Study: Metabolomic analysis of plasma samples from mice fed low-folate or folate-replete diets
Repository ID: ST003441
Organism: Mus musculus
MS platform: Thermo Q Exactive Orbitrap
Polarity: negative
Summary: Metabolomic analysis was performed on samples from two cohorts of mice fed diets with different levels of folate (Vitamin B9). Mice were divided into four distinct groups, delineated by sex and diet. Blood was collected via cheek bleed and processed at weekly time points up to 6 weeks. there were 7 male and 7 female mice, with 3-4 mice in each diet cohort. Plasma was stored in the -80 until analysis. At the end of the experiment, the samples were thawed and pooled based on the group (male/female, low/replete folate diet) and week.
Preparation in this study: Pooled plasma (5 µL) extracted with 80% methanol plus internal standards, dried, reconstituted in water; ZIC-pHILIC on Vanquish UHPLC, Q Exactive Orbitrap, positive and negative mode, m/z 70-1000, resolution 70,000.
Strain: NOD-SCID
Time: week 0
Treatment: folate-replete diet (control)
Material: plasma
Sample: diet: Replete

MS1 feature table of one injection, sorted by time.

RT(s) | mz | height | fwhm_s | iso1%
408 | 294.103 | 4.5e4 | 19 | -
408 | 224.093 | 3.6e4 | 146 | -
408 | 370.979 | 3.1e4 | 11 | -
409 | 247.064 | 2.3e5 | 9 | -
409 | 376.935 | 1.9e5 | 13 | 17
409 | 318.998 | 1.6e5 | 15 | -
409 | 185.043 | 1.1e5 | 14 | -
409 | 298.957 | 1.0e5 | 14 | -
409 | 79.957 | 9.2e4 | 24 | -
409 | 345.013 | 9.1e4 | 13 | -
409 | 125.991 | 8.4e4 | 12 | -
409 | 299.990 | 8.3e4 | 15 | -
409 | 301.006 | 7.3e4 | 17 | -
409 | 291.090 | 7.0e4 | 11 | -
409 | 225.036 | 6.7e4 | 13 | -
409 | 246.067 | 5.9e4 | 8 | -
409 | 202.969 | 5.3e4 | 12 | -
409 | 367.038 | 4.3e4 | 11 | -
409 | 313.153 | 3.9e4 | 17 | -
411 | 134.865 | 3.5e5 | 133 | -
411 | 300.987 | 3.3e5 | 15 | 14
411 | 164.065 | 2.5e5 | 15 | 15
411 | 173.057 | 1.9e5 | 15 | -
411 | 222.013 | 1.0e5 | 15 | -
411 | 378.965 | 8.9e4 | 17 | -
411 | 234.935 | 7.3e4 | 18 | -
411 | 203.068 | 6.0e4 | 18 | -
411 | 179.002 | 4.6e4 | 15 | -
411 | 199.038 | 4.1e4 | 9 | -
411 | 374.150 | 3.5e4 | 6 | -
411 | 387.079 | 3.4e4 | 8 | -
411 | 167.054 | 3.2e4 | 101 | -
412 | 167.035 | 9.7e4 | 13 | -
412 | 236.933 | 4.7e4 | 14 | -
412 | 210.078 | 3.6e4 | 21 | -
412 | 159.018 | 3.3e4 | 9 | -
412 | 117.056 | 3.3e4 | 116 | -
412 | 225.969 | 3.1e4 | 13 | -
413 | 93.046 | 2.5e5 | 14 | -
413 | 130.051 | 1.2e5 | 17 | -
413 | 369.062 | 1.1e5 | 11 | -
413 | 94.983 | 7.1e4 | 5 | -
413 | 373.079 | 6.2e4 | 23 | -
413 | 293.001 | 3.5e4 | 14 | -
414 | 112.041 | 5.5e4 | 38 | -
414 | 278.125 | 4.7e4 | 15 | -
414 | 172.993 | 3.7e4 | 84 | -
414 | 183.042 | 3.3e4 | 17 | -
415 | 229.109 | 1.2e5 | 17 | -
415 | 207.831 | 1.1e5 | 110 | -
415 | 294.766 | 7.5e4 | 71 | -
415 | 292.768 | 3.8e4 | 108 | -
415 | 302.125 | 3.7e4 | 17 | -
417 | 153.031 | 3.8e5 | 15 | 8
417 | 199.098 | 1.1e5 | 36 | -
417 | 270.062 | 1.0e5 | 11 | -
417 | 231.088 | 6.6e4 | 17 | -
417 | 305.038 | 3.8e4 | 11 | -
417 | 380.864 | 3.7e4 | 55 | -
417 | 102.020 | 3.4e4 | 14 | -
417 | 126.056 | 3.2e4 | 143 | -
417 | 166.047 | 3.2e4 | 63 | -
418 | 216.100 | 2.4e5 | 13 | 8
418 | 265.045 | 1.4e5 | 14 | -
418 | 173.094 | 7.0e4 | 15 | -
418 | 361.008 | 5.5e4 | 18 | -
418 | 185.023 | 4.0e4 | 12 | -
419 | 146.083 | 3.1e5 | 14 | -
419 | 632.176 | 1.3e5 | 145 | -
419 | 230.104 | 1.0e5 | 15 | -
419 | 161.010 | 6.6e4 | 14 | -
419 | 221.067 | 3.6e4 | 12 | -
420 | 155.047 | 3.0e5 | 14 | 7
420 | 376.072 | 1.1e5 | 17 | 23
420 | 102.056 | 1.1e5 | 15 | -
420 | 355.099 | 3.7e4 | 63 | -
421 | 320.049 | 4.1e4 | 14 | -
422 | 179.057 | 1.6e5 | 15 | -
422 | 189.077 | 1.0e5 | 27 | -
422 | 377.144 | 5.0e4 | 72 | -
424 | 287.042 | 7.3e4 | 13 | -
424 | 243.124 | 3.7e4 | 15 | -
424 | 290.136 | 3.5e4 | 17 | -
425 | 265.093 | 4.9e4 | 13 | -
425 | 242.044 | 3.4e4 | 15 | -
426 | 499.303 | 8.9e4 | 18 | 39
426 | 242.104 | 8.4e4 | 27 | -
426 | 317.052 | 6.7e4 | 15 | -
426 | 275.936 | 3.2e4 | 46 | -
427 | 868.552 | 2.2e5 | 32 | -
427 | 158.046 | 1.8e5 | 15 | -
427 | 75.009 | 1.8e5 | 13 | -
427 | 285.062 | 8.7e4 | 15 | -
427 | 157.026 | 5.4e4 | 12 | -
427 | 194.069 | 4.1e4 | 14 | -
428 | 128.072 | 1.3e5 | 15 | -
428 | 143.047 | 7.0e4 | 14 | -
428 | 116.067 | 4.3e4 | 8 | -
430 | 258.135 | 1.1e5 | 14 | -
430 | 869.269 | 8.4e4 | 19 | -
430 | 233.078 | 6.8e4 | 14 | -
430 | 241.120 | 5.0e4 | 15 | -
430 | 200.130 | 4.8e4 | 17 | -
430 | 387.204 | 4.1e4 | 14 | -
430 | 197.082 | 3.7e4 | 26 | -
431 | 299.137 | 2.0e5 | 14 | 13
431 | 290.038 | 1.5e5 | 17 | -
431 | 244.120 | 1.0e5 | 18 | -
431 | 127.077 | 8.9e4 | 27 | -
431 | 168.078 | 8.9e4 | 13 | -
431 | 908.926 | 5.6e4 | 37 | -
431 | 327.161 | 4.8e4 | 17 | -
431 | 470.010 | 4.6e4 | 87 | -
431 | 223.109 | 3.0e4 | 25 | -
432 | 868.697 | 2.4e5 | 36 | -
432 | 255.134 | 1.3e5 | 13 | -
432 | 117.069 | 3.1e4 | 14 | -
433 | 868.840 | 2.6e5 | 28 | -
433 | 868.983 | 2.0e5 | 34 | -
433 | 315.073 | 1.6e5 | 30 | 16
433 | 253.036 | 1.5e5 | 13 | -
433 | 137.061 | 8.2e4 | 15 | -
433 | 320.896 | 5.7e4 | 63 | -
433 | 171.042 | 5.2e4 | 23 | -
433 | 180.034 | 4.3e4 | 15 | -
433 | 760.233 | 4.2e4 | 9 | -
433 | 269.104 | 3.8e4 | 131 | -
433 | 121.082 | 3.7e4 | 12 | -
433 | 190.073 | 3.7e4 | 15 | -
433 | 208.099 | 3.1e4 | 82 | -
434 | 330.998 | 2.1e5 | 14 | 11
434 | 171.067 | 1.8e5 | 27 | -
434 | 868.411 | 1.3e5 | 34 | 49
434 | 869.126 | 1.3e5 | 34 | -
434 | 372.972 | 1.1e5 | 18 | -
434 | 349.008 | 6.4e4 | 13 | -
434 | 408.975 | 4.3e4 | 13 | -
434 | 909.427 | 4.3e4 | 13 | -
434 | 759.984 | 4.3e4 | 12 | -
434 | 342.136 | 3.7e4 | 84 | -
436 | 253.020 | 3.4e5 | 14 | -
436 | 151.027 | 1.8e5 | 13 | -
436 | 252.023 | 9.0e4 | 13 | -
436 | 294.994 | 8.6e4 | 19 | -
436 | 330.001 | 5.7e4 | 14 | -
436 | 290.030 | 4.0e4 | 64 | -
436 | 243.136 | 3.1e4 | 7 | -
436 | 851.574 | 3.0e4 | 14 | -
437 | 281.115 | 2.2e5 | 17 | 19
437 | 179.022 | 6.0e4 | 14 | -
437 | 390.982 | 6.0e4 | 15 | -
437 | 156.956 | 3.9e4 | 47 | -
437 | 261.062 | 3.6e4 | 14 | -
437 | 225.125 | 3.2e4 | 13 | -
438 | 227.093 | 7.4e4 | 71 | -
438 | 371.976 | 3.4e4 | 12 | -
438 | 257.104 | 3.3e4 | 25 | -
439 | 280.904 | 7.3e4 | 75 | -
439 | 304.067 | 5.8e4 | 17 | -
440 | 250.073 | 2.5e5 | 15 | 13
440 | 198.866 | 5.0e4 | 81 | -
441 | 105.936 | 2.4e5 | 239 | -
441 | 529.067 | 6.9e4 | 19 | -
441 | 156.067 | 5.1e4 | 81 | -
441 | 367.085 | 4.8e4 | 14 | -
441 | 253.117 | 4.1e4 | 7 | -
441 | 311.115 | 3.1e4 | 83 | -
443 | 181.037 | 9.4e4 | 13 | -
443 | 908.676 | 6.4e4 | 20 | -
443 | 216.088 | 5.7e4 | 19 | -
443 | 81.046 | 3.7e4 | 14 | -
444 | 326.962 | 1.6e5 | 13 | -
444 | 493.033 | 8.0e4 | 13 | -
444 | 633.180 | 5.7e4 | 126 | -
444 | 174.978 | 4.2e4 | 12 | -
445 | 300.040 | 1.6e5 | 65 | -
445 | 368.077 | 3.2e4 | 17 | -
446 | 404.940 | 1.2e5 | 12 | -
446 | 325.145 | 5.9e4 | 13 | -
446 | 909.177 | 4.3e4 | 24 | -
446 | 728.915 | 3.4e4 | 20 | -
446 | 364.085 | 3.3e4 | 11 | -
447 | 251.102 | 1.5e5 | 11 | -
447 | 851.240 | 1.1e5 | 24 | -
447 | 288.022 | 8.7e4 | 12 | -
447 | 277.130 | 6.6e4 | 18 | -
447 | 870.986 | 5.6e4 | 13 | -
447 | 345.024 | 5.5e4 | 12 | -
447 | 154.050 | 3.5e4 | 18 | -
447 | 235.954 | 3.3e4 | 82 | -
449 | 247.119 | 2.4e5 | 17 | 16
449 | 122.976 | 9.9e4 | 87 | -
449 | 729.202 | 9.9e4 | 14 | -
449 | 175.073 | 7.4e4 | 13 | -
449 | 192.088 | 7.1e4 | 12 | -
449 | 132.067 | 6.9e4 | 14 | -
449 | 257.116 | 6.1e4 | 11 | -
449 | 93.045 | 6.0e4 | 15 | -
449 | 260.014 | 3.2e4 | 8 | -
450 | 125.097 | 1.2e5 | 17 | -
